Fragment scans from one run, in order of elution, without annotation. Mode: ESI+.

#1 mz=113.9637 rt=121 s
90.9479 9
108.9630 10
113.9638 100

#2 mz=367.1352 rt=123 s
126.9892 7
130.0828 6
147.0144 5
147.0445 26
148.1203 7
149.1294 10
151.0421 6
184.9790 9
195.0840 6
195.1432 8
206.0340 5
207.0585 8
219.0453 5
228.0175 9
231.0412 7
231.9893 7
236.0765 5
240.0372 5
241.0145 9
263.1245 43
274.0266 7
291.0690 9
293.2358 9
295.2027 5
297.0721 5
305.1322 19
319.0615 9
326.0728 11
334.0507 23
336.0772 6
347.1039 9
347.2589 11
354.9543 6
365.0659 5
365.1347 15
367.1388 100

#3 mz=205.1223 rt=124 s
93.0672 10
95.0148 16
95.0815 13
107.0150 9
114.9762 9
115.0541 20
118.0736 14
119.0489 55
119.0832 11
121.1031 12
129.0675 11
131.0878 14
135.0795 7
145.0633 13
145.8916 11
147.0429 32
149.0235 12
157.0354 16
158.0011 10
162.0329 10
175.0418 53
179.0684 33
182.9847 19
187.1159 13
202.0151 13
205.1240 100

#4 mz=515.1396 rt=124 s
105.0688 4
145.0275 4
145.0443 5
146.0386 8
162.0268 5
164.0421 8
175.0347 8
177.0538 11
178.0575 7
189.0551 5
191.0313 19
202.0253 6
207.0638 12
213.0573 7
217.0494 100
218.0514 10
219.0638 8
229.0486 5
247.0636 14
248.0623 5
263.0607 5
265.1453 9
275.0581 12
293.0648 22
294.0533 5
305.0638 18
325.0476 5
335.0799 7
341.0760 4
353.0866 54
354.0913 5
355.0175 5
372.0996 6
468.5714 6
511.1296 7
513.1894 7

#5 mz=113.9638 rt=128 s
90.9470 6
92.9495 7
100.9407 8
113.9643 100

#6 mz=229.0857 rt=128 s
92.9460 3
129.0653 5
147.0464 3
149.0583 4
153.9511 3
159.0368 4
163.9622 3
172.0511 4
173.0131 3
173.0934 5
175.0413 11
181.9493 4
182.9567 5
186.9576 12
187.0361 6
192.9995 4
204.2495 2
204.9681 3
208.0888 3
213.0589 3
214.0517 3
218.0653 5
219.0433 4
227.0698 2
229.0873 100

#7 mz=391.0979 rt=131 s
85.0320 5
113.9994 5
130.0577 5
142.9992 4
147.0618 5
148.0422 4
149.0161 6
158.9935 4
168.9758 4
175.0379 5
176.0404 4
178.0082 6
187.0132 6
192.0487 11
194.9831 6
207.0661 10
208.0691 31
208.9957 4
209.0717 12
209.1522 5
273.0494 5
273.0776 6
302.0418 7
317.1618 4
318.0663 7
319.0847 10
327.0674 5
331.0403 5
346.3112 5
347.0453 14
349.1365 6
353.0284 4
363.0668 6
365.0579 13
373.0848 7
391.0950 100

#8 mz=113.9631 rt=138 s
90.9455 19
97.0664 8
108.9567 12
113.9622 100

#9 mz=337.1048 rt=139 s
98.9754 3
124.0513 2
150.0697 4
159.9699 3
163.0290 4
177.0528 11
178.0555 3
187.0017 5
187.0619 3
195.1011 3
224.0270 3
244.0245 3
245.1241 4
247.9971 3
267.9924 3
270.9182 2
272.0634 3
281.0544 4
287.0909 3
290.0710 5
296.0678 6
296.1169 4
298.0614 3
311.0231 3
337.1026 100

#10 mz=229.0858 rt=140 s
128.0521 4
136.0515 9
142.0755 6
147.0445 4
149.0564 4
153.9566 3
154.1726 8
157.1024 4
159.9707 7
167.0822 6
173.0901 4
175.0367 17
176.0373 3
182.9851 3
184.0892 4
186.9563 12
187.9680 7
201.0480 5
204.9681 4
205.0102 6
207.9410 8
211.0717 4
213.0521 5
214.0615 8
227.0684 3
229.0880 100

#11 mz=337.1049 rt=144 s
91.0558 11
97.0271 2
109.0261 3
126.0905 5
127.0397 14
128.9857 2
129.0150 3
149.0396 4
153.0181 2
154.0896 3
168.0100 2
194.0423 2
212.0524 5
214.8478 2
231.0373 3
278.0400 2
278.1223 2
287.0924 2
289.8763 2
290.1115 3
293.0681 3
303.0675 4
305.0679 5
306.1092 3
312.8428 4
312.9230 3
314.9322 2
316.0304 3
317.1484 2
319.1341 3
320.1267 2
320.9839 2
327.0738 2
333.7898 4
335.2110 3
337.1051 100

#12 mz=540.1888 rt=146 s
104.0688 7
125.0603 8
137.0585 11
145.0533 7
149.0624 31
163.0384 6
175.0714 6
179.0551 7
181.0847 18
184.0556 6
185.1030 9
201.0414 7
201.1670 7
207.0624 8
209.0821 100
210.0814 18
221.9890 7
235.1526 7
242.8855 9
250.9145 6
282.9859 7
293.0927 9
295.0446 8
327.1659 12
329.1241 6
345.1109 8
359.0672 8
369.1276 7
395.4850 10
395.9898 6
495.1555 7
498.4971 28
499.0008 10
507.4962 39
518.5129 6
519.0136 10

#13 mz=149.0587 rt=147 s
124.9886 7
130.0046 7
130.0704 8
132.0059 4
145.9892 8
149.0609 100

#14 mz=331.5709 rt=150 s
91.0538 4
105.0398 7
106.0349 6
122.0387 10
122.1054 5
149.0583 100
151.0173 8
151.0384 16
151.0583 4
157.0377 6
169.0459 7
197.0410 5
210.0835 6
222.9607 6
230.0837 6
235.0238 8
245.0382 4
272.0435 6
280.0378 5
283.0358 5
289.0659 4
292.0276 5
295.0609 6
297.0916 5
310.0350 5
313.0876 6
315.0752 5
319.0539 22
320.9945 5

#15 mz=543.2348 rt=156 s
95.0133 2
134.0369 2
145.0274 3
145.0483 2
160.0749 18
161.0536 2
161.1336 2
165.0591 2
175.0735 5
177.0549 8
178.0528 3
205.1307 5
247.0646 2
256.9609 3
279.0861 2
295.1081 2
336.1183 4
337.1194 2
341.0494 2
351.1200 2
433.9355 3
439.1219 2
451.4908 6
488.4120 2
491.0798 3
498.1774 2
498.4431 2
498.4965 6
499.0077 5
507.5006 7
507.5522 2
514.6611 2
519.0002 6
519.4888 2
535.0238 2
543.2330 100

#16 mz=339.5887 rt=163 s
98.9747 10
112.9937 9
114.9671 6
119.0454 7
127.0407 16
147.0326 8
149.0191 15
153.0173 14
158.9926 9
160.9893 8
161.0056 8
165.0916 10
177.0300 9
177.0534 17
182.0760 9
191.0124 9
203.0240 19
215.0146 12
234.9934 9
237.0109 7
245.0119 8
265.1404 6
267.0501 11
273.0194 12
273.0757 85
274.0732 8
283.9975 7
287.9930 8
291.0380 7
297.3398 14
302.0821 14
310.0753 12
316.0179 6
319.0747 32
328.0804 100
329.0428 14

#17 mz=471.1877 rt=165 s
85.0318 15
86.0284 5
107.0879 10
119.0820 6
122.0742 6
123.0794 5
127.0372 11
131.9525 5
137.0970 20
139.0750 5
149.0661 9
151.1055 5
165.0673 5
172.0978 9
177.0362 5
177.1139 8
186.9743 5
207.1262 11
207.1445 7
209.0916 6
213.0427 7
223.1323 100
224.1441 10
225.1477 5
226.1272 6
227.1628 6
231.0526 12
232.0512 7
241.0338 5
258.9953 8
317.9859 6
319.9865 6
346.0615 5
425.2015 11
435.2188 7
463.1410 5

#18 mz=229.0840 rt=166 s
94.0744 8
95.0812 7
105.0152 8
116.9894 6
128.0624 12
128.9506 9
131.0506 5
135.1116 7
147.0418 11
149.0502 8
150.0627 7
167.1054 9
171.0438 7
173.0599 8
175.0381 4
180.9979 9
181.9438 9
182.9132 7
186.9538 15
187.0038 9
187.0411 9
195.0169 7
201.0816 7
204.9602 5
213.0549 20
215.0616 9
229.0873 100

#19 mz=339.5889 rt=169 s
128.9847 10
129.0532 9
147.0470 28
151.0871 13
153.0183 23
177.0501 10
182.9921 9
184.9869 8
187.0800 9
188.9873 14
206.9983 10
207.0250 17
219.0320 23
221.0377 10
226.9686 19
235.0781 13
237.0386 10
243.0137 10
256.0443 10
260.0716 11
271.0583 9
273.0193 8
273.0772 100
287.0249 11
289.0656 8
291.0898 8
295.0317 12
297.0605 9
305.0324 13
308.9907 10
309.0550 10
310.0674 49
319.2898 11
325.0874 11
328.0776 32
337.1115 16

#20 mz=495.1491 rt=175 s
146.0513 3
147.0244 2
147.0458 7
163.0382 10
163.1490 2
175.0377 5
175.1475 3
177.0541 3
191.1455 2
207.0654 12
208.0699 8
209.0647 3
209.0824 3
227.1700 3
247.0987 2
337.0505 4
349.0882 4
350.0899 2
359.0856 4
391.0985 4
392.1090 3
409.0271 3
409.1102 53
410.1126 20
411.1216 2
453.2054 3
495.1466 100

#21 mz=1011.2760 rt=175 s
271.0604 100
272.0128 4
272.0622 14
433.1102 17
579.1724 31
580.1697 14
581.1706 8

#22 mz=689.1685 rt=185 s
95.0727 9
103.0377 10
145.0399 14
147.0648 18
153.0228 11
177.0532 24
203.0652 9
203.1166 10
207.0638 11
271.0428 9
273.0831 29
274.0788 17
295.0663 18
311.1477 12
333.0610 8
347.0460 9
360.1476 9
362.0984 9
372.6966 8
373.1021 20
386.2289 11
405.1233 8
460.9572 10
489.5149 10
531.1724 9
532.8832 13
543.1093 16
544.1149 13
562.1317 12
563.1023 9
599.2104 12
609.0966 9
645.3116 10
668.2535 9
687.1758 16
689.1727 100

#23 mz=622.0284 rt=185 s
127.0386 11
145.0504 3
169.0467 3
175.0786 3
187.0559 2
187.0704 3
207.0614 7
247.9402 3
250.9163 3
271.0626 4
274.9176 4
290.9419 5
301.0720 3
302.0450 3
317.0653 58
318.0640 15
323.1514 3
325.1075 2
341.1399 3
358.7780 3
365.1367 2
391.6533 2
393.9667 4
394.9793 3
415.9868 3
416.8626 4
475.9968 6
477.9801 3
494.1121 2
540.0025 13
541.0119 3
558.0317 4
566.1351 3
619.1926 4
620.3470 3
622.0277 100

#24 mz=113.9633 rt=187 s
88.0233 42
90.9480 53
100.9407 22
113.9634 100

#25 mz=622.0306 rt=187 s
109.1035 2
125.9895 2
135.1160 2
146.0608 2
151.0174 2
204.9700 3
205.9882 2
244.9225 3
245.0769 3
245.9370 4
268.0835 2
283.9570 2
288.9376 3
289.9327 3
290.9304 3
297.9710 2
317.0629 5
329.9472 4
370.9578 3
393.2516 3
393.9594 3
413.9647 2
420.1252 2
421.2208 2
434.9739 4
456.0050 2
477.9855 7
540.0093 10
541.0060 2
558.0189 3
570.1099 4
575.1251 2
614.1661 2
618.3040 4
619.1575 4
622.0272 100

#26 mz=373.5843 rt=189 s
109.0295 5
119.0496 4
124.9887 10
147.0434 21
149.0161 5
152.9840 6
153.0180 57
154.0206 4
161.0128 8
171.0299 5
182.9949 5
194.9966 4
201.0065 6
203.0263 11
209.0098 4
216.9951 4
219.0187 7
221.0243 5
237.0281 5
239.0202 8
243.0195 5
261.0252 6
273.0731 100
274.0802 23
287.0501 5
317.0479 6
319.0698 6
329.0462 4
365.0759 21
366.0845 4

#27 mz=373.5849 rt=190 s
85.0273 8
110.9781 5
119.0490 5
129.0550 5
147.0422 4
152.9879 8
153.0165 49
154.0234 9
161.0109 6
165.0119 5
170.9976 17
203.0154 7
213.0051 5
219.0132 11
221.0349 8
225.0048 8
231.0222 5
237.0259 8
261.0285 14
267.0279 5
269.0470 4
273.0329 8
273.0750 100
274.0809 18
274.9536 4
276.0596 7
291.0330 4
311.0617 5
319.0816 18
323.0315 9
329.0278 5
347.0539 5
365.0718 17

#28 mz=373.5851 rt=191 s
85.0287 11
120.0513 7
128.9832 7
129.0524 11
140.9875 8
147.0441 9
149.0542 6
153.0201 39
185.0144 8
189.0124 5
203.0238 7
206.9955 5
217.0318 4
219.0192 12
221.0324 4
228.0383 5
237.0139 5
239.0160 5
261.0205 9
263.0435 5
273.0751 100
274.0742 13
287.1294 5
291.0393 7
299.0434 5
299.1071 7
302.0474 4
311.0503 8
322.0776 6
327.1292 5
329.0245 5
329.0521 6
345.1041 8
348.0338 5
365.0691 12
366.0905 4

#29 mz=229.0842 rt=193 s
117.9376 10
142.9654 8
145.9303 7
153.9292 10
155.0859 7
163.9361 11
170.0748 4
175.0187 6
176.0485 10
181.9537 7
183.0782 7
187.0407 5
200.0441 9
201.0548 9
204.9653 8
211.0665 6
214.0654 15
221.0538 4
229.0878 100

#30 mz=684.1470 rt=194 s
85.0280 9
105.9778 8
147.0623 5
188.0757 5
193.0507 6
231.0686 5
240.0445 6
271.0188 13
271.0588 100
272.0618 19
273.0820 6
279.0440 5
293.0403 60
294.0432 6
315.0841 5
345.0296 5
356.1088 9
363.0388 15
376.9297 5
377.1545 5
384.0540 6
387.0403 5
395.0906 5
408.9812 5
497.0872 8
520.1220 7
538.5913 6
571.1823 7
601.1572 14
602.1552 11
611.0936 6
643.1565 13
644.1774 7
662.5180 5
665.1743 24
666.1939 6

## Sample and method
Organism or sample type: Citrus sinensis
MS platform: maXis 4G
Preparation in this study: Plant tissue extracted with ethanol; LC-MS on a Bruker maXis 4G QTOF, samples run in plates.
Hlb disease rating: 3
Genotype: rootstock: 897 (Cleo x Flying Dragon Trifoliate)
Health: Sick
Strain: Ruby Red
Material: Leaf
Title: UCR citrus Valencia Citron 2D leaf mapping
